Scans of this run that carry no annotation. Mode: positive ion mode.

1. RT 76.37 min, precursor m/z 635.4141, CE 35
m/e: 251.1048; 329.1876; 356.2850; 381.4545; 458.0012; 563.4678; 601.1662; 618.8932
rel_int: 6943; 1461; 2964; 1780; 1572; 4309; 10000; 4290

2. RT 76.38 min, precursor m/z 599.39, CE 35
m/e: 203.0657; 227.1868; 247.2962; 351.2036; 365.3347; 379.3886; 381.4108; 393.3641; 405.3363; 419.2941; 421.2636; 423.4251; 441.3239; 540.3914; 545.1998; 563.2440; 581.3881
rel_int: 794; 469; 340; 1362; 566; 453; 321; 543; 2935; 509; 371; 6260; 5381; 315; 365; 876; 10000

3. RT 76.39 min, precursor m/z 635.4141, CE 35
m/e: 321.2807; 449.1506; 600.6751; 601.5789; 618.9952
rel_int: 4016; 2632; 1433; 1626; 10000

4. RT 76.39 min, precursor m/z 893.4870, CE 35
m/e: 400.7122; 528.6174; 550.4780; 562.3553; 640.3304; 684.3489; 689.4382; 701.5102; 734.7119; 763.2204; 770.7147; 796.3873; 799.1820; 801.7181; 841.8064; 876.2579
rel_int: 8906; 1770; 4907; 5234; 3071; 1589; 5391; 7437; 2693; 3811; 4922; 7129; 3259; 4182; 10000; 8071

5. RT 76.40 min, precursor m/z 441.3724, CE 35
m/e: 163.1896; 176.9498; 195.1129; 203.0414; 216.9420; 219.2222; 220.8804; 227.1470; 229.2079; 256.9803; 299.3494; 309.0017; 355.4156; 365.2937; 374.1867; 405.3588; 411.3907; 423.4071
rel_int: 343; 467; 916; 472; 344; 551; 328; 388; 343; 342; 310; 373; 533; 762; 303; 693; 338; 10000

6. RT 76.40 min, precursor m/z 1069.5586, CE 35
m/e: 908.0466; 996.5754; 1058.6050
rel_int: 2627; 1373; 10000

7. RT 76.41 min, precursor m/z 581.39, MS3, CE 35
m/e: 203.1443; 227.0258; 283.3180; 285.2754; 295.3434; 310.9950; 325.5157; 357.2729; 365.2969; 377.6923; 405.3575; 417.2090; 429.5659; 443.3511; 457.2245; 471.3984; 539.4031; 563.2766
rel_int: 3745; 4685; 5352; 3008; 3311; 4473; 5425; 2773; 5127; 4421; 4756; 6445; 3071; 10000; 2788; 4939; 2786; 6733

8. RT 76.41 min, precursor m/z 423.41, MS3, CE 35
m/e: 131.0717; 133.0650; 150.3482; 201.1603; 203.4243; 229.3032; 231.2487; 259.5945; 269.1800; 283.2667; 287.3758; 405.1714
rel_int: 2627; 2837; 2087; 2346; 3557; 10000; 2372; 4502; 3743; 2334; 7974; 3564

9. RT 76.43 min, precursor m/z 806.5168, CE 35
m/e: 314.1662; 397.4763; 580.0146; 605.0709; 626.4969; 630.2202; 652.4142; 670.1530; 673.3831; 685.1625; 688.2948; 725.4955; 752.4531; 770.3312; 777.2491; 788.4026; 794.7474; 798.1263
rel_int: 364; 1053; 393; 1227; 393; 928; 800; 376; 1567; 909; 654; 1213; 843; 9077; 774; 10000; 947; 1393

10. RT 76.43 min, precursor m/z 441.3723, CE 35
m/e: 203.1729; 217.2609; 247.2879; 261.2825; 381.4312; 383.4666; 405.4340; 411.2819; 423.3418
rel_int: 500; 645; 527; 368; 332; 384; 989; 623; 10000

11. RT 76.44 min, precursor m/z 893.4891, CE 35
m/e: 429.1799; 493.2758; 717.8148; 745.3831; 815.1209; 858.3423; 859.6978; 874.0529; 875.6177
rel_int: 1664; 4365; 1530; 2656; 6924; 4663; 2195; 1731; 10000

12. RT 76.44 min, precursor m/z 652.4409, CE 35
m/e: 235.8772; 327.1603; 413.2709; 442.3643; 460.3486; 462.8032; 472.0852; 491.1046; 515.4219; 521.5617; 555.9432; 569.4550; 599.7039; 600.4706; 617.9333; 618.6257; 619.4307; 635.7309
rel_int: 1829; 660; 1064; 1045; 1376; 635; 587; 605; 2169; 501; 630; 1185; 4053; 3679; 6362; 619; 1204; 10000

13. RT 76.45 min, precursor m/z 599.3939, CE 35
m/e: 203.0278; 262.2121; 269.3171; 322.6925; 349.3802; 351.1511; 352.2331; 405.3154; 412.5009; 422.8152; 423.4235; 424.4146; 435.4612; 441.3618; 442.4435; 581.3767; 582.3542; 583.0244
rel_int: 710; 554; 803; 562; 612; 1284; 761; 3582; 933; 897; 5366; 4028; 1027; 4224; 1707; 10000; 8174; 849

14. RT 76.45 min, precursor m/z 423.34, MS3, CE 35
m/e: 133.1287; 173.2153; 187.3227; 203.0865; 206.9315; 213.0262; 215.1606; 217.1422; 255.2604; 257.3681; 267.4539; 283.2772; 285.4091; 313.2864; 353.5545; 365.4073; 387.2371; 405.4479
rel_int: 1531; 1282; 1104; 2629; 1277; 1332; 1321; 1162; 2571; 1087; 2208; 1552; 2634; 1063; 1268; 1598; 1642; 10000

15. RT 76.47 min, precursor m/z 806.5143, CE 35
m/e: 491.3768; 553.3749; 630.3304; 647.5090; 677.6232; 687.6297; 727.0308; 752.3006; 770.3143; 787.6740; 788.4446
rel_int: 759; 1216; 862; 1066; 1581; 5293; 1246; 1708; 3235; 10000; 9907

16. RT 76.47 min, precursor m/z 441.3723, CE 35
m/e: 203.0732; 216.9967; 229.1761; 244.9740; 247.0804; 275.1483; 301.3542; 317.1733; 383.3868; 405.2368; 411.3760; 423.4456
rel_int: 355; 431; 357; 454; 685; 306; 684; 311; 559; 764; 459; 10000

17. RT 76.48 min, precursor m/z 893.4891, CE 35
m/e: 375.0352; 633.4523; 638.3399; 665.3469; 680.3923; 693.3994; 712.4058; 720.5129; 725.7432; 746.2641; 814.6072; 831.5060; 846.8028; 875.0500; 875.9559
rel_int: 4551; 5078; 4751; 1754; 6558; 2915; 5864; 3967; 2151; 4807; 6118; 1362; 2756; 1681; 10000

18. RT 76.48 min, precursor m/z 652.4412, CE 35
m/e: 213.2073; 323.3080; 399.0684; 423.1866; 424.4547; 442.0258; 460.0112; 461.3754; 495.6860; 512.4802; 556.3511; 582.2234; 600.4861; 609.4575; 617.9302; 635.5313; 636.4247; 644.0434
rel_int: 1221; 3337; 880; 981; 2178; 1637; 2242; 1180; 714; 709; 876; 1671; 2703; 1710; 10000; 6763; 7441; 1791

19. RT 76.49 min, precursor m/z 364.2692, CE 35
m/e: 104.8733; 119.0342; 127.0362; 163.1744; 181.0088; 193.0883; 209.1584; 234.2601; 239.1941; 249.1940; 277.2806; 295.0380; 314.9695; 320.2640; 328.1266; 328.9225; 346.1150; 347.2282
rel_int: 636; 924; 751; 815; 1090; 548; 1350; 818; 547; 565; 1218; 598; 750; 1047; 569; 776; 10000; 1245

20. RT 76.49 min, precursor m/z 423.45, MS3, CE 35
m/e: 145.0441; 147.1824; 152.0955; 158.6380; 189.4753; 203.2257; 219.4560; 229.0709; 271.2241; 281.5538; 283.2031; 293.4206; 299.0066; 311.2145; 313.2020; 365.4467; 381.6961; 405.4089
rel_int: 1663; 2080; 1626; 4678; 1843; 3152; 3831; 2959; 2336; 2703; 4207; 1500; 5610; 2549; 2751; 4094; 5967; 10000

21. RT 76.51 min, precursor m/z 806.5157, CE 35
m/e: 349.2987; 353.3799; 464.7723; 493.6769; 529.3986; 549.6940; 632.5746; 656.7965; 670.5566; 672.4718; 685.2037; 752.2604; 788.2612; 789.3811
rel_int: 776; 601; 670; 349; 1230; 334; 649; 995; 1076; 989; 950; 1503; 10000; 1298

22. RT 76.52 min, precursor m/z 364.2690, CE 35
m/e: 120.9043; 127.0716; 133.1128; 147.0729; 157.0221; 160.9254; 184.9833; 195.2193; 209.2574; 262.2133; 266.0162; 276.7078; 287.1195; 315.0770; 328.7554; 333.2520; 346.2533; 347.0766
rel_int: 951; 909; 3604; 1384; 2549; 1598; 2128; 2744; 1064; 1196; 1957; 2054; 858; 1135; 2240; 1385; 10000; 2365

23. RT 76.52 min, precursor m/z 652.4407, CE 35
m/e: 303.3290; 391.3034; 408.6582; 425.6543; 441.1113; 459.8257; 483.4520; 504.1540; 508.0660; 536.2603; 537.4146; 539.4978; 562.2446; 582.4591; 600.2870; 617.8128; 618.4839; 636.0107
rel_int: 1696; 854; 1140; 623; 1334; 800; 981; 1591; 588; 1414; 887; 626; 490; 2649; 5811; 10000; 8579; 6279

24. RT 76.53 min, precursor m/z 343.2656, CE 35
m/e: 301.1991; 325.2523
rel_int: 593; 10000

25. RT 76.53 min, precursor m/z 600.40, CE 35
m/e: 227.2606; 233.2751; 247.0366; 257.1266; 312.9133; 365.3060; 379.1274; 393.3129; 403.2764; 404.7163; 406.4431; 423.3782; 441.2980; 442.2790; 563.6327; 581.5029; 582.4341; 583.1968
rel_int: 845; 729; 875; 643; 749; 865; 819; 655; 851; 1072; 1824; 8218; 3708; 3091; 754; 9243; 10000; 648

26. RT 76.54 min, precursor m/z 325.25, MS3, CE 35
m/e: 109.0726; 122.8590; 128.7761; 151.0272; 156.9516; 165.1196; 168.7380; 173.1141; 182.9048; 184.8336; 197.0245; 211.1622; 225.3168; 247.3381; 251.1990; 283.4712; 297.4194; 307.3213
rel_int: 525; 993; 400; 622; 374; 756; 983; 541; 1093; 779; 439; 379; 598; 3604; 724; 421; 482; 10000

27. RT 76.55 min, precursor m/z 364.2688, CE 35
m/e: 121.0363; 133.1713; 139.1103; 152.9892; 155.1737; 173.0284; 197.1978; 205.2289; 217.2551; 222.7871; 227.2724; 297.1437; 323.0883; 325.2033; 328.3018; 346.1455; 347.0052; 353.3958
rel_int: 1106; 2527; 1508; 850; 956; 1582; 938; 957; 1143; 961; 1115; 991; 736; 834; 2637; 10000; 1414; 1138

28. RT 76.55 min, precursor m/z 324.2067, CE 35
m/e: 268.2168
rel_int: 10000

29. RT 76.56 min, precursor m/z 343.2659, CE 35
m/e: 307.1319; 325.2402
rel_int: 391; 10000

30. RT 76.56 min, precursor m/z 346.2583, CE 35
m/e: 157.0268; 195.0635; 205.0640; 217.1687; 221.2188; 223.1707; 225.0464; 235.2370; 241.2880; 253.2776; 275.3254; 279.2012; 283.2915; 287.0086; 293.1856; 296.9578; 328.2253; 329.2092
rel_int: 1176; 1150; 2014; 2322; 1409; 1602; 1564; 1373; 1017; 1185; 3394; 1724; 2145; 1141; 2856; 1781; 10000; 3545

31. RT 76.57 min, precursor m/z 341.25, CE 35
m/e: 247.2565; 305.2349; 323.2556
rel_int: 637; 331; 10000

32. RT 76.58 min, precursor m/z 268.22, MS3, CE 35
m/e: 212.0548; 252.1822
rel_int: 10000; 497

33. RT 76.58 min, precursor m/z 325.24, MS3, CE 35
m/e: 109.0525; 120.9308; 123.0187; 137.0981; 142.8802; 165.0424; 169.0925; 171.1349; 183.0753; 195.2333; 197.2768; 211.1425; 225.1087; 229.0540; 247.2680; 269.3098; 289.4218; 307.3133
rel_int: 706; 638; 663; 674; 587; 546; 745; 866; 1373; 982; 703; 1339; 902; 555; 4736; 806; 859; 10000

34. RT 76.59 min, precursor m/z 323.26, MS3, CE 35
m/e: 116.8327; 155.0234; 157.2361; 163.0368; 169.0049; 175.0586; 183.2301; 197.0322; 221.1122; 239.3397; 241.3194; 245.2198; 247.3482; 249.1728; 267.3168; 287.4120; 295.3372; 305.3286
rel_int: 797; 515; 867; 569; 1388; 901; 2463; 1071; 1442; 1068; 1042; 3606; 2827; 568; 1503; 1799; 693; 10000

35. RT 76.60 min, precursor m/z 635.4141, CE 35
m/e: 316.9590; 405.4047; 419.7325; 439.5370; 441.3226; 467.3831; 478.3322; 529.3865; 547.9759; 549.3068; 551.3959; 563.6219; 568.2505; 581.2879; 599.2403; 614.9866; 617.3444
rel_int: 1281; 806; 1284; 1012; 1945; 1061; 2949; 316; 2446; 1265; 471; 2610; 2062; 351; 10000; 2357; 9282

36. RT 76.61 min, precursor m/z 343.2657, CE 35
m/e: 325.2649
rel_int: 10000

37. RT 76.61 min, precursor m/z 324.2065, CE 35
m/e: 268.2261
rel_int: 10000

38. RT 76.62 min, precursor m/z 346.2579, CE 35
m/e: 163.1487; 180.9293; 195.2456; 197.1554; 211.1230; 223.1749; 225.2628; 235.1669; 241.1216; 255.1075; 293.2235; 297.1302; 310.3022; 311.1595; 315.0759; 327.1363; 328.3004; 329.1912
rel_int: 1071; 970; 925; 953; 1572; 1138; 1272; 3118; 2517; 842; 5176; 1941; 4939; 2323; 2837; 3232; 10000; 6211

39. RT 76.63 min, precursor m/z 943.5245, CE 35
m/e: 419.9219; 433.5009; 485.2214; 559.4470; 598.8709; 616.7795; 698.3083; 701.2730; 731.1369; 805.7896; 913.5355
rel_int: 690; 1639; 2457; 5391; 4617; 10000; 2166; 1674; 2822; 2698; 933

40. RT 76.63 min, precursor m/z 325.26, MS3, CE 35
m/e: 94.7780; 129.0271; 137.0612; 163.0706; 169.1133; 171.0410; 173.1935; 177.1646; 182.9672; 184.9087; 197.1867; 225.6064; 247.1732; 265.1107; 269.3176; 279.3364; 289.1779; 307.2132
rel_int: 518; 536; 461; 365; 831; 506; 469; 418; 695; 555; 522; 399; 4531; 362; 676; 381; 628; 10000

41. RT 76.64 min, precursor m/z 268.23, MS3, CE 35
m/e: 212.0709; 252.1658
rel_int: 10000; 629

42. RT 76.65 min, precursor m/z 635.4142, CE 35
m/e: 193.0106; 337.2865; 357.2727; 365.9723; 407.4053; 423.2618; 441.7033; 489.3854; 505.3298; 537.9178; 547.5555; 579.4946; 589.2624; 599.5453; 603.2297; 611.8116; 616.6340; 617.3228
rel_int: 447; 1006; 1233; 921; 1285; 376; 388; 347; 764; 394; 1082; 461; 1273; 7236; 572; 780; 3032; 10000

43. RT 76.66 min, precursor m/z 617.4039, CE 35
m/e: 216.9742; 299.0602; 401.1943; 431.2747; 444.0207; 453.7579; 485.8325; 492.2993; 494.2056; 496.4171; 511.2928; 581.4437; 599.3452; 600.0464; 600.9803
rel_int: 622; 387; 528; 489; 710; 344; 695; 379; 930; 441; 576; 4016; 10000; 620; 759

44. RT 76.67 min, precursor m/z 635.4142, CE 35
m/e: 231.2181; 301.3770; 355.2812; 387.3926; 450.1727; 477.2597; 487.0602; 523.3356; 568.6116; 591.6976; 599.8570; 617.4116; 618.4136; 619.7418
rel_int: 3643; 4233; 711; 848; 1980; 1876; 945; 2288; 1633; 712; 848; 3162; 10000; 3953

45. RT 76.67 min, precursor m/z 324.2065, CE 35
m/e: 268.1601
rel_int: 10000

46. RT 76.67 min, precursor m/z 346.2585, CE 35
m/e: 110.9986; 167.2015; 192.9513; 206.9722; 223.0584; 235.1004; 252.2358; 255.0807; 264.7641; 269.1774; 275.2012; 281.2215; 297.1537; 305.1776; 310.2442; 311.0478; 328.1522; 329.0733
rel_int: 1345; 1931; 1073; 1099; 1237; 1008; 1461; 1456; 3755; 1208; 2434; 1316; 1379; 994; 1483; 1110; 10000; 5913

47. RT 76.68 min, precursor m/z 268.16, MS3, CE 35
m/e: 212.0377; 252.2512
rel_int: 10000; 482

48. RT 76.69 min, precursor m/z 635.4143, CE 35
m/e: 299.1998; 375.2829; 447.1879; 519.6174; 525.0823; 527.0002; 542.1054; 575.6217; 577.4779; 582.1003; 589.4915; 591.6667; 599.1584; 601.0589; 604.4184; 607.0273; 617.0023; 622.5457
rel_int: 1265; 1465; 587; 1315; 1114; 1311; 742; 1750; 2112; 3979; 1003; 1200; 6553; 907; 3591; 588; 10000; 3679

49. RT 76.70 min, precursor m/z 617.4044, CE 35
m/e: 327.1276; 363.3381; 369.3331; 403.3318; 431.3754; 453.5237; 492.3297; 493.5894; 494.8952; 585.3399; 589.8364; 593.2935; 598.8975; 599.5347
rel_int: 900; 2795; 3372; 2009; 1663; 7217; 2915; 2964; 2351; 3396; 2725; 2764; 10000; 3311

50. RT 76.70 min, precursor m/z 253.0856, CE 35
m/e: 121.0658; 128.9439; 141.1001; 149.0126; 151.0586; 152.0036; 161.0890; 169.1252; 195.1021; 197.9192; 207.0313; 211.0911; 217.1491; 225.1756; 226.1120; 235.1807; 238.1459; 239.1155
rel_int: 593; 1110; 891; 449; 10000; 1043; 939; 376; 578; 480; 363; 921; 1603; 2415; 768; 6924; 2051; 615

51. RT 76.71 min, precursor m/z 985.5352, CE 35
m/e: 537.0994; 543.3994; 556.7820; 673.4919; 782.3362; 808.5887; 809.6027; 815.8806; 817.6334; 886.2836; 887.1300; 888.1442; 939.1267; 941.4347; 948.3160; 966.8167; 967.7952
rel_int: 7095; 1417; 3235; 2776; 1890; 2949; 10000; 3965; 2483; 1290; 3967; 2969; 1538; 2249; 2290; 9253; 6313

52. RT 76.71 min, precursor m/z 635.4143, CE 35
m/e: 221.0166; 336.2833; 399.1281; 457.2203; 491.2043; 528.3122; 529.4617; 537.1909; 540.1113; 550.0705; 562.2963; 576.5617; 590.0927; 600.5093; 618.1794; 619.4896
rel_int: 1204; 1106; 3154; 892; 2913; 1456; 1899; 1855; 2103; 3281; 1787; 1327; 2827; 1929; 10000; 1981

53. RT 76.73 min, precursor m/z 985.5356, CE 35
m/e: 423.2119; 597.3415; 709.6531; 814.0609; 816.1744; 867.3810; 887.2094; 919.6863; 966.3601; 969.2585
rel_int: 3218; 2722; 10000; 4856; 4302; 1931; 3774; 2976; 4219; 2404

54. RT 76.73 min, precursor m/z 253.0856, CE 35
m/e: 108.9988; 128.9122; 151.0346; 152.0178; 157.0968; 165.0690; 166.9672; 171.0199; 182.8546; 197.0103; 199.0904; 211.1501; 217.0735; 225.1495; 235.1468; 235.9149; 238.0548; 239.1164
rel_int: 576; 898; 10000; 406; 338; 532; 301; 438; 534; 830; 575; 352; 451; 2277; 5239; 325; 1501; 517

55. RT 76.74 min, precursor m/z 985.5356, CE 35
m/e: 268.0001; 352.2167; 420.7227; 423.2105; 557.1774; 640.4420; 688.5266; 708.4427; 715.2995; 785.4447; 828.3091; 857.0089; 883.3162; 923.2047; 950.5594; 967.6360; 968.4521; 977.4900
rel_int: 6074; 5171; 6230; 3347; 3030; 3623; 8389; 3125; 2129; 1409; 1715; 5786; 3765; 2883; 10000; 3323; 4294; 4968

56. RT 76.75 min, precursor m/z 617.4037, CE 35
m/e: 293.2723; 313.1104; 353.0984; 381.3734; 441.2103; 474.2139; 481.3599; 492.3261; 499.8990; 520.6653; 555.1131; 573.6738; 581.5385; 584.7991; 594.2326; 599.2358; 600.4912; 602.8933
rel_int: 1136; 614; 935; 563; 1389; 1423; 2113; 8491; 1331; 701; 3650; 712; 3936; 684; 1700; 10000; 930; 760

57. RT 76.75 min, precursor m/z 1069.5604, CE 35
m/e: 854.3247; 969.7507; 1033.2483
rel_int: 10000; 3401; 5151

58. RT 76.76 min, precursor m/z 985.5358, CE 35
m/e: 405.4310; 674.3965; 675.3297; 697.0530; 697.7445; 808.7800; 810.0308; 812.5157; 816.5438; 817.5593; 839.6779; 842.8114; 845.4087; 887.4232; 941.4781; 947.5657; 967.7952
rel_int: 5840; 3616; 3948; 9917; 1840; 9072; 10000; 1672; 9629; 4053; 3884; 4460; 5195; 6636; 2198; 5020; 1663

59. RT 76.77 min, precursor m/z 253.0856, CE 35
m/e: 128.9217; 133.0622; 137.1416; 139.0211; 147.1160; 151.0267; 151.8872; 167.2186; 168.9064; 185.0981; 192.9944; 197.0762; 211.0892; 217.1489; 225.0709; 238.1328; 240.8056; 251.1772
rel_int: 1276; 481; 533; 314; 629; 10000; 1072; 345; 344; 1573; 473; 1576; 462; 1782; 1577; 1267; 707; 661

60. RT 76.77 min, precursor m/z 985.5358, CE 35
m/e: 582.6236; 815.1659; 846.3711; 851.7092; 873.9127; 914.7075; 928.4423; 967.5645; 968.8630
rel_int: 6440; 3022; 3081; 2491; 10000; 2423; 6460; 6685; 8584

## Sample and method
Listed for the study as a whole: food metagenome, blank sample
Instrument: LTQ-FT (Thermo Fisher Scientific)
Sample: food: Tofu; organism: food metagenome
Data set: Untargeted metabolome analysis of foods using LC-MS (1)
